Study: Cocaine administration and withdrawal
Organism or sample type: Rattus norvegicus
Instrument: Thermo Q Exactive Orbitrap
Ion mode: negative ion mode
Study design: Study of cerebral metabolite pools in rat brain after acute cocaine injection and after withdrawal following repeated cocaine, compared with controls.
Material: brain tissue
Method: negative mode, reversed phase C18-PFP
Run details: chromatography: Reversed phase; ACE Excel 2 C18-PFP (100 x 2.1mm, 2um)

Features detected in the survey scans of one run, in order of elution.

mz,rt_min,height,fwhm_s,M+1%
260.1,2.42,3.0e4,2,-
322.2,2.42,2.2e4,2,18
729.1,2.42,1.7e4,7,43
862.3,2.42,8.4e3,2,68
170.1,2.42,5.5e3,2,-
792.6,2.42,1.3e4,2,-
192.0,2.43,1.6e4,2,19
327.1,2.43,1.2e4,3,-
793.2,2.43,8.2e3,4,62
314.2,2.43,7.8e3,2,-
485.2,2.43,5.5e3,3,-
288.1,2.43,5.4e3,2,-
261.2,2.44,8.7e3,3,-
880.2,2.45,1.1e4,2,-
879.5,2.45,9.1e3,3,-
913.6,2.45,6.8e3,2,-
580.2,2.45,6.7e3,3,-
506.4,2.45,6.6e3,3,-
275.2,2.46,2.1e4,2,22
549.2,2.46,6.5e3,2,-
227.2,2.46,1.0e4,3,-
457.1,2.46,8.7e3,2,-
468.1,2.46,7.2e3,2,-
578.3,2.46,5.7e3,3,-
446.2,2.47,1.5e4,2,25
351.1,2.47,9.5e3,2,-
284.2,2.47,5.5e3,7,-
202.1,2.48,3.2e4,4,-
273.0,2.48,1.5e4,2,24
916.2,2.48,1.1e4,3,28
657.3,2.49,1.0e4,2,37
279.2,2.49,5.9e3,3,-
380.1,2.50,2.2e4,2,28
912.7,2.50,1.9e4,3,-
914.8,2.50,1.0e4,5,-
884.2,2.50,1.0e4,5,-
280.1,2.50,7.8e3,2,-
245.2,2.51,1.3e4,2,-
885.1,2.51,1.2e4,4,-
450.3,2.51,1.2e4,3,-
955.3,2.51,7.2e3,4,-
912.2,2.51,6.5e3,3,-
126.2,2.52,1.8e4,2,-
864.3,2.52,7.3e3,3,-
558.2,2.52,6.5e3,2,38
833.7,2.53,2.0e4,3,26
823.7,2.53,1.5e4,4,-
281.2,2.53,1.5e4,2,-
844.5,2.53,6.4e3,3,-
882.4,2.53,5.4e3,2,-
221.0,2.53,3.6e4,2,14
822.4,2.53,2.3e4,4,-
844.8,2.53,6.7e3,3,-
214.1,2.54,1.7e4,2,-
144.0,2.54,1.4e4,2,-
549.3,2.54,9.4e3,2,37
661.3,2.54,8.0e3,4,58
578.2,2.54,8.0e3,2,-
145.0,2.54,6.3e3,4,-
427.3,2.56,6.5e3,2,40
389.2,2.57,1.5e4,2,-
862.7,2.57,9.3e3,4,-
931.7,2.57,5.4e3,4,-
989.8,2.57,1.5e4,3,-
215.1,2.57,1.3e4,2,24
259.1,2.57,9.3e3,2,-
762.0,2.57,6.0e3,2,-
372.2,2.57,5.6e3,3,-
724.0,2.57,5.6e3,3,62
729.1,2.58,1.2e4,4,44
478.2,2.58,8.7e3,4,-
265.2,2.58,6.8e3,2,-
673.9,2.58,6.4e3,2,46
512.1,2.59,9.2e3,4,44
206.7,2.59,8.1e3,6,-
519.2,2.59,7.5e3,3,34
454.1,2.59,6.1e3,6,-
657.2,2.59,5.7e3,2,-
486.1,2.59,5.5e3,4,-
829.0,2.60,3.3e4,3,49
436.2,2.60,2.5e4,4,28
576.2,2.60,1.8e4,4,39
851.2,2.60,1.6e4,4,67
453.5,2.60,8.6e3,4,-
873.2,2.60,7.6e3,4,-
943.3,2.60,6.2e3,7,-
939.0,2.60,5.9e3,4,-
206.5,2.60,5.8e3,5,-
271.2,2.61,1.8e4,2,18
226.2,2.61,8.9e3,21,-
948.6,2.61,6.1e3,7,83
288.2,2.62,2.0e4,2,21
409.3,2.62,8.1e3,3,-
592.3,2.62,7.3e3,3,-
500.4,2.62,6.9e3,5,-
763.0,2.62,5.7e3,5,-
880.0,2.62,5.5e3,3,-
858.1,2.63,3.9e4,2,-
869.2,2.63,1.0e4,4,61
804.1,2.63,9.2e3,2,53
804.6,2.63,9.1e3,3,-
123.1,2.63,7.9e3,2,-
275.2,2.63,7.6e3,2,-
806.1,2.63,6.0e3,4,79
766.0,2.63,5.8e3,4,-
287.0,2.63,5.7e3,5,-
194.1,2.64,3.2e4,2,-
411.1,2.64,1.7e4,2,24
801.1,2.64,8.4e3,3,-
796.4,2.64,7.5e3,2,79
774.3,2.64,6.4e3,4,-
503.1,2.64,5.6e3,3,-
610.2,2.65,7.8e3,4,-
501.2,2.65,7.5e3,2,-
502.1,2.65,6.5e3,2,-
793.2,2.66,8.6e3,4,-
254.1,2.66,6.1e3,2,-
887.7,2.67,1.1e4,2,-
861.8,2.67,6.0e3,2,-
933.3,2.68,7.7e3,4,-
236.1,2.69,2.7e4,2,-
932.8,2.69,1.8e4,2,-
271.2,2.69,1.5e4,2,18
424.1,2.69,3.2e4,5,-
562.2,2.69,1.4e4,2,37
917.6,2.69,5.7e3,6,-
571.3,2.70,1.7e4,2,33
875.3,2.70,1.1e4,3,31
965.1,2.70,7.2e3,6,-
373.2,2.70,6.6e3,2,-
762.3,2.70,5.6e3,2,-
371.3,2.70,5.4e3,4,-
916.9,2.71,1.4e4,2,-
471.2,2.71,1.1e4,2,-
915.4,2.71,9.1e3,2,-
522.3,2.71,7.5e3,3,49
951.3,2.71,6.6e3,4,89
950.6,2.71,6.2e3,3,-
814.3,2.72,1.8e4,5,-
916.5,2.72,1.2e4,4,-
498.0,2.72,1.1e4,5,23
847.0,2.72,1.1e4,3,-
761.0,2.72,5.5e3,8,-
828.9,2.73,3.4e4,2,33
837.1,2.73,2.5e4,2,48
206.8,2.73,8.8e3,4,-
761.4,2.73,7.5e3,4,-
436.1,2.73,1.8e4,2,36
944.0,2.73,7.9e3,3,-
851.2,2.73,7.8e3,3,-
304.2,2.73,7.3e3,2,-
653.1,2.73,6.4e3,3,-
355.2,2.73,6.4e3,2,-
655.4,2.73,5.9e3,3,36
286.3,2.73,5.8e3,2,-
242.2,2.74,1.8e4,2,-
996.7,2.74,1.0e4,3,-
378.1,2.75,1.8e4,3,27
467.2,2.75,8.6e3,2,-
845.2,2.76,1.6e4,3,40
922.1,2.76,1.6e4,2,-
230.2,2.76,1.2e4,2,19
380.2,2.76,1.2e4,3,-
631.3,2.76,1.2e4,3,37
780.5,2.76,1.1e4,3,-
847.3,2.76,7.6e3,4,-
793.3,2.76,6.6e3,4,-
759.9,2.76,6.5e3,4,-
794.4,2.76,5.4e3,5,-
800.1,2.76,2.1e4,1,-
359.1,2.76,9.4e3,2,-
372.2,2.76,6.8e3,3,-
425.3,2.77,1.5e4,2,-
781.1,2.77,7.4e3,7,-
969.2,2.78,1.7e4,2,37
520.0,2.78,8.6e3,5,-
843.2,2.78,7.6e3,3,-
889.1,2.78,6.6e3,6,-
444.2,2.79,1.4e4,8,-
305.1,2.79,1.1e4,2,-
861.2,2.80,1.0e4,3,69
911.1,2.80,7.5e3,2,-
987.2,2.80,6.4e3,3,69
370.2,2.80,5.9e3,3,-
265.1,2.80,1.8e4,2,15
410.2,2.80,1.5e4,2,35
839.1,2.80,1.3e4,2,-
736.2,2.80,9.3e3,3,51
413.4,2.81,6.5e3,3,-
975.2,2.81,6.3e3,3,-
931.3,2.81,6.3e3,3,-
849.1,2.81,6.2e3,5,-
379.2,2.82,1.8e4,2,-
263.1,2.82,1.0e4,2,-
997.3,2.82,7.8e3,3,45
750.2,2.83,2.4e4,4,34
359.2,2.83,1.5e4,2,-
492.3,2.83,8.6e3,3,51
996.8,2.83,8.1e3,3,-
229.1,2.83,7.3e3,3,-
